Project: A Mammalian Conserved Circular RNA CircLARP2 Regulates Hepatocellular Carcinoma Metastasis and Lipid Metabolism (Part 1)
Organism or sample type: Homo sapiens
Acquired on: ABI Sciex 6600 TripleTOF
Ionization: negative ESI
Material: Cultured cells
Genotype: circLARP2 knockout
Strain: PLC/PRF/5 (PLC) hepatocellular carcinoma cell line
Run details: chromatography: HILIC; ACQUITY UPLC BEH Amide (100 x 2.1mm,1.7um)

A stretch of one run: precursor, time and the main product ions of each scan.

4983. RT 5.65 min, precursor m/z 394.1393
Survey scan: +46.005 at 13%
++++ > 60 %	88.042,130.064
+++ 25–60 %	152.045,199.071
++ 5–25 %	59.011,105.023,112.050,113.019,135.036,141.018,154.063,155.043,241.084,283.107

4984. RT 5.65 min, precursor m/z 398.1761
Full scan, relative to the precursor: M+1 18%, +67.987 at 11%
++++ > 60 %	152.046,203.106,245.131
+++ 25–60 %	88.038,89.025,130.063,159.120,199.063,228.097,234.048,241.095
++ 5–25 %	41.012,59.010,87.010

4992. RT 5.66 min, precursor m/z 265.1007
++++ > 60 %	88.041,154.061
+++ 25–60 %	59.018,85.035,112.053,115.019,127.057
++ 5–25 %	42.999,61.983,71.016,83.011,85.005,109.044,113.021

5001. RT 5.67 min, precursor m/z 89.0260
++++ > 60 %	41.005,43.017

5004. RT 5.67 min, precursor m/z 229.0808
++++ > 60 %	74.025
+++ 25–60 %	118.050
++ 5–25 %	88.041

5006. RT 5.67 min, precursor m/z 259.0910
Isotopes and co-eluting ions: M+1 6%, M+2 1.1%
++++ > 60 %	74.025,118.050
+ ≤ 5 %	140.033

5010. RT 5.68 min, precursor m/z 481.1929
++++ > 60 %	118.053
++ 5–25 %	113.024,164.073,261.090,361.137
+ ≤ 5 %	74.023,89.026,161.045,259.087,260.101,343.145,481.188

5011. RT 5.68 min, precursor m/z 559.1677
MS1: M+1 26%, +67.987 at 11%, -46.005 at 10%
++++ > 60 %	164.069,187.044,409.117,469.114
+++ 25–60 %	113.022,161.049,175.042,179.052,259.089,265.065,373.069,557.435
++ 5–25 %	101.023,116.045

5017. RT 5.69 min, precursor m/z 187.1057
++++ > 60 %	58.031,125.097,145.097
+++ 25–60 %	74.025

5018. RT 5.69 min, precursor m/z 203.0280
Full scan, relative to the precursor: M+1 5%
++++ > 60 %	61.988
++ 5–25 %	74.027
+ ≤ 5 %	118.050

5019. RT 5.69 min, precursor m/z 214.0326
++++ > 60 %	72.992,74.027
+++ 25–60 %	118.053
++ 5–25 %	61.988,130.055
+ ≤ 5 %	41.015,44.998,88.038,152.045

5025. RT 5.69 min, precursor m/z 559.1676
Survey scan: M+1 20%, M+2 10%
++++ > 60 %	559.165
++ 5–25 %	100.021,113.025,118.055,143.034,144.044,169.029,175.036,187.050,247.055,265.077,409.103,469.126
+ ≤ 5 %	115.019

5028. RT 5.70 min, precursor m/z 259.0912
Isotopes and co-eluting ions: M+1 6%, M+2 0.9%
++++ > 60 %	74.025,118.050

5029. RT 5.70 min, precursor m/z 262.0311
++++ > 60 %	74.024,118.048

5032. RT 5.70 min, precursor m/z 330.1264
++++ > 60 %	145.059
+++ 25–60 %	189.092
++ 5–25 %	74.023,101.077,118.052,165.044
+ ≤ 5 %	59.011,84.044,88.038,127.052,150.050,165.021,167.043,211.079

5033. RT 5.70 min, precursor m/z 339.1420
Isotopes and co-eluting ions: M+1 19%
++++ > 60 %	118.053
+++ 25–60 %	74.027
++ 5–25 %	116.051,145.059,145.070
+ ≤ 5 %	59.015,78.961,97.038,100.035,111.052,155.045,176.012,189.085,257.076

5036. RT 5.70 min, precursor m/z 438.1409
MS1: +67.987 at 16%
++++ > 60 %	118.053
++ 5–25 %	74.030,144.047,215.060,259.060,259.094,275.052,281.076,288.087,438.144

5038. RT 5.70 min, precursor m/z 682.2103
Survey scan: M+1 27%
++++ > 60 %	259.092
++ 5–25 %	400.135,541.167
+ ≤ 5 %	118.053

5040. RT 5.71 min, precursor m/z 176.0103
++++ > 60 %	74.027
++ 5–25 %	118.056

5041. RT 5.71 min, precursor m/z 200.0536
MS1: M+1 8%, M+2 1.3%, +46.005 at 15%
++++ > 60 %	74.025
++ 5–25 %	118.052

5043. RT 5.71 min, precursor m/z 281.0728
++++ > 60 %	118.052
+++ 25–60 %	74.028
++ 5–25 %	43.022,96.041,99.000,123.017,140.033

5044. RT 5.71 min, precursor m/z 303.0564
++++ > 60 %	118.050
+++ 25–60 %	74.024

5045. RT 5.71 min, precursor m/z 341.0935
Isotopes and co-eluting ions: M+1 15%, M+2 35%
++++ > 60 %	118.050
+++ 25–60 %	74.025
++ 5–25 %	259.087
+ ≤ 5 %	215.066

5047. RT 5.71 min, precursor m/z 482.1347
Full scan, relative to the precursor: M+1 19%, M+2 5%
++++ > 60 %	118.052,259.094
++ 5–25 %	200.054,215.062
+ ≤ 5 %	74.023,260.095,388.143

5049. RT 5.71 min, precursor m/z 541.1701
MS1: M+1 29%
++++ > 60 %	259.089
+++ 25–60 %	118.052
+ ≤ 5 %	215.062

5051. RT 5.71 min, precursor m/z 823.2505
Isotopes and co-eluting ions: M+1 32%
++++ > 60 %	259.092
++ 5–25 %	118.053,400.126,541.164,682.199
+ ≤ 5 %	823.240

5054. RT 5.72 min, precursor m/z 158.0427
++++ > 60 %	61.988,74.025
+++ 25–60 %	59.014,60.016

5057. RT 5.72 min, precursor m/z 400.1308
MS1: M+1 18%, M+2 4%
++++ > 60 %	118.052
+++ 25–60 %	259.092
++ 5–25 %	74.027,215.066

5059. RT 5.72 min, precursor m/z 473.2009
++++ > 60 %	314.141,429.161
+++ 25–60 %	473.204
++ 5–25 %	113.037,118.052,131.047,183.093,186.088,201.096,259.099,296.132,411.149,412.155
+ ≤ 5 %	70.027

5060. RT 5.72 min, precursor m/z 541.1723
++++ > 60 %	259.089
+++ 25–60 %	118.052
+ ≤ 5 %	215.066

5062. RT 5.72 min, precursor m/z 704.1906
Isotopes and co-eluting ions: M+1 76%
++++ > 60 %	259.092
++ 5–25 %	400.124,422.111,563.140
+ ≤ 5 %	118.049,341.098,400.141,704.188

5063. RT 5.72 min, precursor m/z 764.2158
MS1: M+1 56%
++++ > 60 %	259.087
++ 5–25 %	400.135,482.131,541.167
+ ≤ 5 %	118.049,200.052,563.143,623.169,682.199,704.173

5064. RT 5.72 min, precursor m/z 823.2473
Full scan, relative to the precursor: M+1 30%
++++ > 60 %	259.089
++ 5–25 %	400.126,400.149,541.167
+ ≤ 5 %	682.192,682.221,823.256

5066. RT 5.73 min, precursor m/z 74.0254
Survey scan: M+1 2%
++++ > 60 %	74.024

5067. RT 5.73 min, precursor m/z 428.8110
++++ > 60 %	118.053
+++ 25–60 %	73.029

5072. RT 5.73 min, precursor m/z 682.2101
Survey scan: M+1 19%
++++ > 60 %	259.092
++ 5–25 %	400.129
+ ≤ 5 %	118.052

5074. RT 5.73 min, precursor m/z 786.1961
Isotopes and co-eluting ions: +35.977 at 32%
++++ > 60 %	259.090
++ 5–25 %	118.047,200.046,260.092,341.098,400.110,504.100,519.104,563.153,704.181,704.218,726.166,726.201,786.204

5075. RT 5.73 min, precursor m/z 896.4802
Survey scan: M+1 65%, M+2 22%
++++ > 60 %	896.474
++ 5–25 %	259.094
+ ≤ 5 %	118.058,200.046,557.555,563.123,726.144,786.512

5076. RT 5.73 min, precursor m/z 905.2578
++++ > 60 %	259.094
+++ 25–60 %	400.135,541.171,623.169,682.206,845.208,896.458
++ 5–25 %	341.090,482.116,541.141,563.153,823.248,897.480,905.264

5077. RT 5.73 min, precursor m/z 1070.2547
++++ > 60 %	1070.266
+++ 25–60 %	259.087,1008.260
++ 5–25 %	118.053,400.132,482.141,541.174,623.152,682.199,896.491,929.213,951.187,951.217,1008.215

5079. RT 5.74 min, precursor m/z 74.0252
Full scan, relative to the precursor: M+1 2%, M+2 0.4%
++++ > 60 %	45.004

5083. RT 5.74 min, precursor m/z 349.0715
++++ > 60 %	113.028
+++ 25–60 %	131.044
++ 5–25 %	71.011,78.960,85.030,89.015,95.018,161.041,161.052,205.075

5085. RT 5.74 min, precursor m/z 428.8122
++++ > 60 %	118.059,141.106,185.093
+++ 25–60 %	406.175
++ 5–25 %	71.013,74.019,113.030,118.047,187.017,406.161

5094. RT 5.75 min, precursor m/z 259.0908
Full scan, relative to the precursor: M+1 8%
++++ > 60 %	74.024,118.052
+ ≤ 5 %	140.032

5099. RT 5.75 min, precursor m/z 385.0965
++++ > 60 %	72.993
++ 5–25 %	241.019
+ ≤ 5 %	222.060

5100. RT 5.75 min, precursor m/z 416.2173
++++ > 60 %	118.053
++ 5–25 %	74.025,105.016,259.087
+ ≤ 5 %	72.989,215.062,275.047,354.210,386.207

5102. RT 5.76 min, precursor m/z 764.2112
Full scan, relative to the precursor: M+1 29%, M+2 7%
++++ > 60 %	259.090
+++ 25–60 %	595.142
++ 5–25 %	118.052,134.046,328.044,460.077,482.141,541.167
+ ≤ 5 %	200.052,260.090,346.049,400.138,482.122,682.221

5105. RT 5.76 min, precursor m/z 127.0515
++++ > 60 %	127.050

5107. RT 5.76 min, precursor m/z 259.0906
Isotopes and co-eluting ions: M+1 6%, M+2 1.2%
++++ > 60 %	74.024,118.050

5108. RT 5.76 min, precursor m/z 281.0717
++++ > 60 %	118.049
+++ 25–60 %	74.025
+ ≤ 5 %	140.032

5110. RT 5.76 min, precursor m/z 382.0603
++++ > 60 %	241.013
++ 5–25 %	78.959,96.966,96.973,112.039,118.053,120.961,127.046,128.033,143.049,145.061,147.046,164.076,175.018

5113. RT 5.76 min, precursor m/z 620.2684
++++ > 60 %	532.222,576.226,576.246,620.261
++ 5–25 %	116.069,118.049,501.205,532.186,590.264

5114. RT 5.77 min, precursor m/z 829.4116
++++ > 60 %	829.400
++ 5–25 %	259.096,532.209,576.243,620.258,620.296,710.373,799.367

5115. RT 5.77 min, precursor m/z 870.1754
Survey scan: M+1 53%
++++ > 60 %	259.083,808.151,829.424
+++ 25–60 %	829.392
++ 5–25 %	526.078,526.100,541.158,585.121,667.129,764.105,788.152,809.198,829.367

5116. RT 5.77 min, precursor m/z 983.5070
++++ > 60 %	983.508
+ ≤ 5 %	259.087,268.084,808.191

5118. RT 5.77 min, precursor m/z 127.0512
++++ > 60 %	81.053
+++ 25–60 %	45.007,59.016,74.025,127.053

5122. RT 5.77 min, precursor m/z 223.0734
++++ > 60 %	59.014

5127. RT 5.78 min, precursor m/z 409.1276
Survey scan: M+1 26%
++++ > 60 %	118.051
++ 5–25 %	74.029,127.047,128.034,241.063,259.031,259.085,268.089
+ ≤ 5 %	71.010,102.052,113.021,143.034,157.023,169.027

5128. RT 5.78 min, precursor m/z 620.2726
++++ > 60 %	118.055,215.062,259.094,532.192,532.209,576.256
+++ 25–60 %	245.043,268.086,268.098,338.003,538.128,577.238

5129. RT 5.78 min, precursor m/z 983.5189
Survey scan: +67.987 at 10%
++++ > 60 %	620.285
